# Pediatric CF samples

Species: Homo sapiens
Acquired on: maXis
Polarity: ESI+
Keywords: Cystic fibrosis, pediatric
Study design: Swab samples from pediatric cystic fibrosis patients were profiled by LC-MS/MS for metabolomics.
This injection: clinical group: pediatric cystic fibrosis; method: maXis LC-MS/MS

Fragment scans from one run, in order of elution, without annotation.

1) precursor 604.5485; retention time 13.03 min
{"peakList": [[209.071, 5.9], [255.229, 100.0], [256.021, 4.3], [256.233, 13.5], [283.264, 11.5], [297.276, 11.1], [298.277, 4.1], [337.081, 4.4], [337.110, 5.4], [365.135, 20.8], [366.138, 6.2], [602.477, 4.7]]}

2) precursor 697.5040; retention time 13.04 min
{"peakList": [[115.074, 34.2], [117.087, 98.6], [157.118, 37.6], [175.129, 31.2], [226.949, 27.5], [233.169, 100.0], [251.183, 33.2], [309.226, 31.4], [311.328, 46.4], [381.106, 30.0], [381.247, 37.6], [425.308, 36.3], [447.286, 33.7], [476.323, 31.7], [505.328, 33.0], [506.334, 34.2], [554.365, 38.5], [563.373, 62.1], [639.494, 38.6], [679.456, 35.6], [694.606, 45.5], [695.602, 29.3]]}

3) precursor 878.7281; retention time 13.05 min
{"peakList": [[99.077, 10.0], [123.940, 7.9], [141.898, 8.3], [175.131, 14.2], [215.175, 13.7], [251.192, 8.3], [271.258, 11.9], [309.274, 100.0], [310.278, 28.7], [311.293, 17.5], [312.296, 8.3], [337.106, 37.9], [353.235, 8.3], [447.285, 12.4], [505.324, 10.0], [525.850, 8.6], [526.856, 8.2], [603.414, 8.0], [719.486, 9.2], [853.574, 10.6], [875.742, 8.2], [878.722, 35.5]]}

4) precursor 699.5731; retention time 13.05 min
{"peakList": [[115.071, 26.0], [117.086, 90.5], [157.120, 14.7], [159.133, 14.4], [175.129, 77.9], [176.133, 19.8], [186.120, 21.6], [233.171, 100.0], [291.216, 54.3], [302.202, 15.4], [313.195, 15.1], [349.254, 24.9], [389.246, 19.8], [447.294, 41.2], [448.291, 15.2], [500.376, 14.3], [505.333, 59.5], [563.372, 51.2], [621.420, 42.8], [679.457, 26.9], [697.542, 29.8], [699.576, 49.8]]}

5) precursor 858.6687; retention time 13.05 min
{"peakList": [[133.081, 21.7], [173.132, 34.1], [177.154, 36.3], [201.162, 36.8], [221.120, 28.0], [223.951, 23.1], [226.949, 22.1], [253.158, 20.2], [262.261, 21.2], [275.126, 28.5], [307.261, 28.5], [317.029, 20.4], [353.240, 20.0], [374.235, 24.3], [539.434, 20.2], [547.404, 30.7], [602.502, 20.2], [720.641, 31.6], [803.599, 19.5], [855.638, 20.0], [855.795, 20.9], [858.668, 100.0]]}

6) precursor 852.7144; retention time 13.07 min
{"peakList": [[283.261, 100.0], [284.264, 19.7], [852.712, 29.9]]}

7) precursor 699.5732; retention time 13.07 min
{"peakList": [[115.069, 25.5], [117.087, 76.5], [157.118, 55.2], [175.129, 100.0], [186.121, 24.0], [195.146, 26.0], [215.155, 35.1], [226.951, 23.7], [233.173, 76.7], [244.162, 26.6], [349.255, 31.2], [367.263, 21.3], [389.248, 29.7], [407.296, 25.4], [447.291, 44.7], [505.338, 33.6], [563.373, 49.4], [621.415, 44.5], [679.457, 49.9], [680.453, 25.6], [697.528, 28.6], [699.570, 66.6]]}

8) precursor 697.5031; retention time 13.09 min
{"peakList": [[115.071, 65.8], [117.086, 92.9], [157.117, 53.7], [166.124, 25.3], [175.131, 75.5], [197.113, 22.4], [226.947, 43.0], [233.174, 88.8], [261.705, 20.8], [273.186, 23.0], [291.213, 100.0], [305.203, 21.2], [311.327, 26.0], [337.109, 38.0], [338.111, 36.1], [349.250, 21.8], [447.287, 40.2], [505.334, 37.1], [563.370, 54.1], [679.458, 26.5], [694.621, 21.0], [695.540, 47.0]]}

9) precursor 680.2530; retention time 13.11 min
{"peakList": [[337.102, 44.5], [338.106, 8.6], [365.134, 100.0], [366.137, 21.3]]}

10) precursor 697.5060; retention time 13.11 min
{"peakList": [[117.087, 98.0], [157.121, 48.6], [175.131, 73.4], [191.123, 35.6], [233.171, 100.0], [291.212, 45.8], [311.232, 25.7], [311.324, 26.1], [349.263, 39.6], [369.372, 26.5], [381.114, 26.3], [407.302, 24.8], [447.287, 38.4], [483.350, 32.5], [505.324, 30.8], [556.412, 20.0], [563.392, 28.5], [621.422, 29.0], [674.513, 19.7], [679.457, 29.4], [694.619, 24.1], [695.565, 35.4]]}

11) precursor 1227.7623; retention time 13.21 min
{"peakList": [[168.059, 10.2], [186.073, 5.9], [204.082, 12.8], [366.136, 100.0], [367.140, 11.8], [520.508, 11.6], [906.996, 4.4]]}

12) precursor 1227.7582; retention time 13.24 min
{"peakList": [[137.915, 5.6], [226.945, 14.5], [258.131, 5.5], [281.102, 6.1], [337.103, 9.8], [366.137, 100.0], [367.140, 20.2], [521.510, 6.1], [528.183, 10.1], [529.217, 5.9], [557.860, 5.5], [562.844, 6.2], [683.573, 5.3], [690.229, 7.2], [691.254, 6.8], [773.188, 5.3], [820.779, 6.7], [831.857, 6.2], [957.643, 6.1], [987.344, 5.7], [1209.727, 9.1], [1225.882, 5.8]]}

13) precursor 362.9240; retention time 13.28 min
{"peakList": [[77.030, 5.6], [92.053, 4.8], [105.029, 100.0], [106.033, 7.8], [134.095, 5.4], [139.115, 8.5], [158.963, 17.7], [163.070, 24.7], [164.078, 5.1], [226.954, 6.2], [229.130, 8.6], [238.133, 5.4], [278.139, 5.5], [306.214, 5.5], [345.168, 9.7]]}

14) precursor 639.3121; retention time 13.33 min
{"peakList": [[90.970, 7.0], [168.064, 5.2], [216.920, 5.1], [259.076, 5.6], [279.003, 5.7], [286.849, 4.8], [288.922, 4.7], [294.138, 4.6], [298.193, 4.6], [325.196, 100.0], [326.143, 4.7], [326.197, 20.6], [327.197, 6.0], [337.103, 98.0], [338.104, 12.5], [370.768, 6.8], [374.009, 4.6], [378.773, 6.0], [484.781, 4.8], [526.747, 6.7], [569.297, 6.1], [576.687, 4.7]]}

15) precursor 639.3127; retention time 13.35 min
{"peakList": [[173.109, 4.1], [295.148, 6.9], [321.208, 5.1], [325.196, 100.0], [326.200, 10.2], [337.101, 51.2], [338.106, 11.8], [390.249, 4.2]]}

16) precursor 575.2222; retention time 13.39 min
{"peakList": [[155.007, 5.7], [184.067, 5.8], [221.110, 5.2], [233.087, 7.4], [261.105, 67.0], [262.105, 10.0], [290.987, 4.3], [293.021, 5.9], [337.101, 100.0], [338.110, 29.5], [339.107, 13.3], [364.928, 4.1], [365.133, 73.6], [366.138, 10.4], [366.365, 4.2], [371.036, 4.3], [414.698, 6.0], [427.097, 4.8], [438.785, 4.8], [469.043, 4.2], [517.109, 7.4], [527.994, 6.3]]}

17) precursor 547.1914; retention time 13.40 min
{"peakList": [[233.076, 16.2], [250.937, 7.5], [337.102, 100.0], [338.106, 21.0], [339.097, 4.2], [399.062, 6.9]]}

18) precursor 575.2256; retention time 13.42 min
{"peakList": [[261.105, 48.1], [313.078, 4.6], [337.103, 100.0], [338.109, 16.5], [365.133, 55.2], [366.137, 8.3]]}

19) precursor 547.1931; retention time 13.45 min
{"peakList": [[214.912, 4.3], [233.078, 23.1], [337.105, 100.0], [338.106, 15.3], [339.107, 6.0], [399.065, 6.0]]}

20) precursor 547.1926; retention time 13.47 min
{"peakList": [[115.979, 4.1], [215.020, 5.5], [232.927, 4.5], [233.074, 17.1], [250.936, 4.5], [337.103, 100.0], [338.101, 23.5], [338.148, 4.8], [339.106, 4.6], [399.074, 6.8]]}

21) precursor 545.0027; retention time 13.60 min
{"peakList": [[188.910, 4.3], [197.011, 6.2], [233.026, 4.7], [233.074, 9.8], [241.028, 5.5], [254.854, 5.4], [267.046, 5.8], [282.874, 6.5], [337.103, 100.0], [338.104, 12.2], [349.770, 5.1], [358.952, 6.4], [371.088, 7.6], [384.739, 4.7], [389.096, 6.2], [393.250, 4.6], [399.067, 17.8], [411.694, 5.7], [417.085, 7.1], [445.164, 4.9], [467.750, 5.4], [486.269, 4.9]]}

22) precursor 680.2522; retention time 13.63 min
{"peakList": [[337.102, 52.3], [338.107, 9.0], [365.135, 100.0], [366.137, 18.4]]}

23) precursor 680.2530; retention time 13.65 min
{"peakList": [[337.103, 50.4], [338.105, 8.6], [365.135, 100.0], [366.138, 21.7]]}

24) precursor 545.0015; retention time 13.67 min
{"peakList": [[105.027, 6.2], [149.054, 11.7], [233.072, 8.9], [241.036, 5.3], [249.046, 6.2], [256.046, 5.9], [285.059, 10.9], [286.852, 5.7], [337.100, 100.0], [338.107, 24.1], [344.966, 6.0], [367.312, 7.5], [370.655, 6.4], [399.069, 13.6], [400.068, 7.6], [404.265, 7.5], [415.754, 5.6], [417.093, 11.1], [453.709, 6.9], [453.780, 6.1], [461.736, 5.4], [499.369, 5.5]]}

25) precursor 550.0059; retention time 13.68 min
{"peakList": [[115.956, 11.4], [133.963, 6.7], [134.968, 4.2], [151.980, 5.0], [233.076, 15.6], [285.068, 4.3], [337.103, 100.0], [338.105, 33.8], [339.108, 5.2], [383.092, 4.2], [384.460, 5.7], [405.045, 4.2], [426.136, 4.8], [447.996, 4.2], [449.356, 4.4], [455.719, 4.7], [467.400, 5.2], [471.988, 4.5], [477.463, 4.5], [498.716, 4.2], [509.003, 4.5], [526.995, 13.4]]}

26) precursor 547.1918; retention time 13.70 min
{"peakList": [[133.969, 5.1], [151.958, 6.3], [151.979, 7.4], [233.079, 7.2], [249.045, 5.5], [257.007, 5.7], [269.135, 5.9], [283.020, 5.5], [327.053, 4.6], [337.103, 100.0], [338.103, 20.1], [339.104, 6.0], [373.035, 5.1], [389.103, 4.7], [395.476, 4.9], [399.071, 7.9], [407.062, 4.4], [413.940, 5.3], [417.081, 13.1], [460.910, 6.2], [464.899, 4.6], [520.885, 4.5]]}

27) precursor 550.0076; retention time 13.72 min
{"peakList": [[115.955, 7.2], [131.974, 5.1], [133.963, 4.3], [149.057, 4.3], [160.964, 5.1], [166.940, 5.4], [168.001, 4.8], [175.987, 6.0], [233.080, 11.5], [233.128, 4.4], [235.004, 4.4], [337.103, 100.0], [338.105, 29.2], [338.160, 6.3], [392.363, 5.8], [408.496, 5.6], [431.499, 4.3], [451.938, 4.9], [462.996, 4.9], [466.028, 5.2], [481.838, 4.9], [492.725, 5.2]]}

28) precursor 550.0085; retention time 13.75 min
{"peakList": [[115.955, 11.8], [166.025, 4.7], [233.077, 6.8], [285.062, 5.9], [291.957, 4.6], [337.102, 100.0], [338.106, 17.6], [339.109, 7.6], [348.976, 4.3], [349.232, 5.7], [354.890, 6.6], [365.146, 7.4], [429.904, 4.0], [433.963, 4.1], [434.803, 4.4], [446.932, 4.5], [465.082, 4.7], [467.714, 5.1], [475.699, 4.1], [478.781, 4.5]]}

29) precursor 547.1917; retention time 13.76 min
{"peakList": [[105.030, 4.0], [233.075, 14.6], [234.077, 6.7], [337.103, 100.0], [338.107, 24.2], [399.089, 8.3]]}

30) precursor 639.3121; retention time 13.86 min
{"peakList": [[149.057, 10.5], [218.046, 10.7], [265.017, 7.4], [285.056, 13.8], [295.141, 7.8], [311.912, 6.6], [313.221, 8.5], [325.193, 100.0], [326.200, 17.2], [335.045, 8.2], [337.102, 69.2], [338.096, 7.9], [339.111, 8.0], [382.974, 6.5], [387.163, 9.2], [406.006, 6.1], [407.125, 6.9], [470.887, 6.8], [498.762, 6.0], [501.831, 6.5], [586.620, 7.5], [617.818, 8.0]]}

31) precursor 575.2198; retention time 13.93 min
{"peakList": [[105.028, 8.0], [149.052, 9.0], [196.783, 6.9], [229.095, 6.4], [249.012, 8.0], [259.086, 6.3], [261.108, 46.1], [326.198, 7.0], [337.102, 81.5], [338.107, 29.7], [339.107, 5.4], [361.786, 5.8], [365.137, 100.0], [366.134, 19.5], [367.129, 6.5], [383.955, 5.9], [411.061, 5.8], [430.859, 5.9], [451.071, 6.7], [454.680, 7.0], [481.040, 6.7], [515.286, 5.4]]}

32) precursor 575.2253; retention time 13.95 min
{"peakList": [[163.065, 5.8], [243.104, 4.4], [261.110, 12.3], [261.149, 4.6], [262.113, 8.0], [265.102, 5.8], [337.103, 100.0], [338.105, 12.2], [346.957, 5.0], [365.134, 48.3], [366.134, 9.4], [367.124, 5.6], [382.880, 4.7], [389.037, 4.6], [417.081, 4.3], [430.113, 4.4], [439.058, 4.6], [445.212, 4.8], [470.815, 4.7], [478.516, 6.0], [514.793, 4.7], [533.099, 4.4]]}
